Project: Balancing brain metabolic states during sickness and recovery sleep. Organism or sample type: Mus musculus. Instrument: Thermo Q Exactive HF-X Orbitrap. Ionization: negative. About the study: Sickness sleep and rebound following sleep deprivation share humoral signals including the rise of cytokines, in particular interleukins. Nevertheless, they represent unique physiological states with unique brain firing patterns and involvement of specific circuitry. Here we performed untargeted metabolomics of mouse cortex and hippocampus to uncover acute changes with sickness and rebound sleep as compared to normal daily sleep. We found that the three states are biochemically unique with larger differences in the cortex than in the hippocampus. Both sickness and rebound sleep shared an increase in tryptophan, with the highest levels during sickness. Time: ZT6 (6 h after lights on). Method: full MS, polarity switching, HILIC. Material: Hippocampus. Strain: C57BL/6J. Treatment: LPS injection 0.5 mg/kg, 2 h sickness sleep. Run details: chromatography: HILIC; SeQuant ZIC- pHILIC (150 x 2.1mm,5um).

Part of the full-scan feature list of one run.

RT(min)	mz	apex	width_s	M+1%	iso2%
3.47	89.269	1.4e6	16	-	-
3.47	236.005	5.6e5	17	-	-
3.49	87.009	3.2e6	11	-	-
3.51	121.029	3.9e6	19	-	-
3.51	89.029	2.4e6	15	-	-
3.51	187.049	4.1e5	11	-	-
3.53	89.039	2.5e6	7	-	-
3.57	289.037	6.6e5	17	-	-
3.57	142.051	3.4e5	10	-	-
3.58	87.009	4.1e6	11	-	-
3.58	88.780	1.3e6	16	-	-
3.58	288.986	4.3e5	16	-	-
3.58	115.021	3.5e5	18	-	-
3.58	246.905	2.9e5	95	-	-
3.60	270.975	4.9e5	16	-	-
3.60	166.051	3.4e5	83	-	-
3.60	264.160	3.1e5	7	-	-
3.62	85.029	1.2e6	40	-	-
3.62	179.056	1.0e6	20	-	-
3.62	263.041	3.7e5	18	-	-
3.64	128.035	2.5e6	34	-	-
3.64	377.041	3.6e5	15	-	-
3.64	377.142	3.5e5	11	-	-
3.66	115.076	4.5e6	24	-	-
3.66	89.027	4.1e6	8	-	-
3.66	178.018	1.5e6	12	-	-
3.66	160.061	8.3e5	11	-	-
3.66	221.012	4.1e5	21	-	-
3.66	223.119	3.2e5	12	-	-
3.68	129.019	3.9e6	37	-	-
3.68	121.041	3.0e5	6	-	-
3.70	89.040	1.5e6	6	-	-
3.70	134.047	1.5e6	7	-	-
3.70	78.959	5.7e5	128	-	-
3.70	163.040	2.9e5	9	-	-
3.73	129.092	2.5e6	33	-	-
3.75	76.970	5.8e5	89	-	-
3.75	135.045	4.0e5	17	-	-
3.75	130.051	3.1e5	16	-	-
3.77	121.029	4.3e6	14	-	-
3.77	143.108	3.6e6	36	-	-
3.79	138.019	3.0e6	8	-	-
3.83	103.040	3.6e6	12	4	-
3.83	129.092	2.4e6	5	-	-
3.83	89.032	1.2e6	6	-	-
3.83	119.035	6.6e5	30	-	-
3.87	106.041	4.6e6	3	-	-
3.87	82.041	4.2e5	9	-	-
3.87	136.051	3.5e5	5	-	-
3.87	163.062	2.9e5	9	-	-
3.88	96.970	1.6e6	9	-	-
3.88	85.029	1.2e6	12	-	-
3.90	166.994	1.2e6	54	-	-
3.90	239.044	9.8e5	14	7	-
3.90	205.160	3.0e5	195	-	-
3.92	93.034	4.0e6	6	-	-
3.94	128.035	2.7e6	12	-	-
3.96	169.017	1.4e6	10	5	5
3.96	89.018	4.4e5	5	-	-
4.00	121.029	4.4e6	8	-	-
4.02	87.045	4.0e6	16	-	-
4.02	143.108	3.7e6	16	-	-
4.02	90.028	1.3e6	3	-	-
4.02	477.177	8.0e5	18	-	-
4.02	76.970	5.2e5	16	-	-
4.02	417.117	5.0e5	15	-	-
4.03	93.034	3.9e6	9	-	-
4.05	102.056	6.2e5	17	-	-
4.07	135.050	4.4e6	6	2	-
4.07	533.186	1.8e6	12	21	4
4.07	541.172	1.2e6	13	22	-
4.07	93.001	9.0e5	19	-	-
4.07	134.044	6.7e5	11	-	-
4.07	134.060	5.5e5	11	-	-
4.09	135.050	4.3e6	15	-	-
4.09	448.040	6.2e5	21	-	-
4.09	540.176	3.3e5	14	-	-
4.11	135.044	1.3e6	15	5	-
4.11	134.035	5.3e5	7	-	-
4.11	134.051	3.0e5	8	-	-
4.13	288.071	5.0e5	20	14	-
4.13	131.035	2.9e5	98	-	-
4.15	87.045	3.9e6	15	-	-
4.15	255.233	3.2e6	12	-	-
4.15	73.029	2.9e6	27	-	-
4.15	129.092	2.8e6	19	-	-
4.15	152.002	9.1e5	10	-	-
4.15	466.102	6.4e5	17	19	-
4.15	76.970	6.0e5	25	-	-
4.17	106.041	4.6e6	11	-	-
4.17	101.061	4.5e6	6	-	-
4.17	121.029	4.4e6	14	-	-
4.17	93.034	4.0e6	38	-	-
4.17	138.019	3.6e6	27	-	-
4.17	143.108	3.4e6	12	-	-
4.17	112.051	1.4e6	18	-	-
4.17	85.029	1.3e6	15	-	-
4.17	91.030	6.5e5	7	-	-
4.17	134.050	4.9e5	14	10	-
4.20	372.971	4.4e5	44	-	-
4.20	253.217	3.1e5	123	-	-
4.26	107.036	1.8e6	5	-	-
4.26	83.025	1.3e6	10	-	-
4.26	132.057	6.4e5	6	-	-
4.26	148.052	6.2e5	5	-	-
4.26	121.052	6.0e5	5	-	-
4.26	136.051	5.9e5	5	-	-
4.26	91.030	5.8e5	7	-	-
4.26	124.051	5.7e5	5	-	-
4.26	122.036	5.5e5	5	-	-
4.26	82.041	5.2e5	6	-	-
4.26	145.052	4.9e5	5	-	-
4.26	134.036	4.7e5	5	-	-
4.26	133.052	3.6e5	9	-	-
4.26	150.067	3.5e5	5	-	-
4.26	149.047	3.4e5	7	-	-
4.26	108.020	3.2e5	5	-	-
4.26	147.068	3.1e5	5	-	-
4.26	81.046	2.9e5	6	-	-
4.26	95.025	2.9e5	6	-	-
4.28	112.052	3.8e6	7	4	-
4.28	96.970	1.7e6	6	-	-
4.28	116.035	1.6e6	14	-	-
4.28	91.040	9.9e5	6	-	-
4.33	112.052	4.2e6	9	4	-
4.33	315.085	7.8e5	16	12	-
4.35	138.020	3.5e6	5	-	-
4.35	285.074	8.4e5	16	9	-
4.35	294.993	6.8e5	48	-	-
4.39	91.040	4.7e6	7	-	-
4.41	132.057	7.2e5	5	-	-
4.41	120.057	4.2e5	5	-	-
4.41	107.044	3.6e5	5	-	-
4.41	121.052	3.4e5	5	-	-
4.41	105.046	3.3e5	6	-	-
4.43	128.035	4.6e6	25	-	-
4.43	73.029	2.7e6	16	-	-
4.43	174.041	2.1e6	16	-	-
4.45	121.029	4.4e6	12	-	-
4.45	95.980	7.1e5	75	-	-
4.45	147.030	3.1e5	7	-	-
4.49	72.993	3.4e5	17	-	-
4.49	135.079	3.2e5	6	-	-
4.50	121.029	4.3e6	9	-	-
4.50	107.036	1.3e6	5	-	-
4.50	132.057	7.2e5	5	-	-
4.50	76.970	6.6e5	37	-	-
4.50	121.052	5.8e5	5	-	-
4.50	163.062	4.9e5	7	-	-
4.50	155.010	4.4e5	16	-	-
4.50	148.052	4.3e5	5	-	-
4.50	133.052	3.3e5	6	-	-
4.50	134.036	3.0e5	5	-	-
4.52	71.014	8.5e5	27	-	-
4.52	147.030	3.5e5	24	-	-
4.54	69.034	9.9e5	7	-	-
4.54	354.140	3.1e5	19	20	-
4.56	123.021	3.6e5	6	-	-
4.58	96.969	1.7e6	7	-	-
4.58	239.040	1.2e6	16	-	-
4.58	278.129	9.9e5	12	14	43
4.58	335.079	7.2e5	20	-	-
4.58	161.062	5.1e5	17	-	-
4.58	116.928	3.6e5	126	-	-
4.58	88.048	3.4e5	28	-	-
4.58	423.185	3.0e5	11	21	-
4.60	157.123	4.6e6	30	-	-
4.60	279.125	4.3e6	13	10	-
4.62	143.108	3.5e6	17	-	-
4.62	179.056	8.9e5	27	-	-
4.62	181.072	4.2e5	17	-	-
4.62	177.022	3.8e5	12	-	-
4.64	85.029	2.3e6	30	5	-
4.64	126.987	1.9e6	6	-	-
4.64	137.070	8.9e5	17	8	-
4.64	135.079	8.0e5	7	-	-
4.64	79.957	4.6e5	6	-	-
4.65	107.036	3.6e6	4	-	-
4.65	129.092	2.7e6	13	-	-
4.65	111.020	2.5e6	6	-	-
4.65	109.041	1.5e6	4	-	-
4.65	121.052	1.4e6	6	-	-
4.65	163.062	1.2e6	10	-	-
4.65	132.057	1.2e6	4	-	-
4.65	148.051	9.6e5	4	-	-
4.65	145.052	9.3e5	7	-	-
4.65	122.036	8.1e5	7	-	-
4.65	136.051	8.0e5	4	-	-
4.65	133.052	6.9e5	4	-	-
4.65	134.036	6.8e5	4	-	-
4.65	131.036	6.5e5	8	-	-
4.65	108.020	5.7e5	12	-	-
4.65	82.041	5.5e5	4	-	-
4.65	150.067	5.1e5	6	-	-
4.65	147.067	4.3e5	8	-	-
4.65	177.078	4.1e5	8	-	-
4.65	122.033	4.0e5	297	-	-
4.65	95.025	3.8e5	8	-	-
4.65	138.067	3.6e5	4	-	-
4.65	152.046	3.1e5	7	-	-
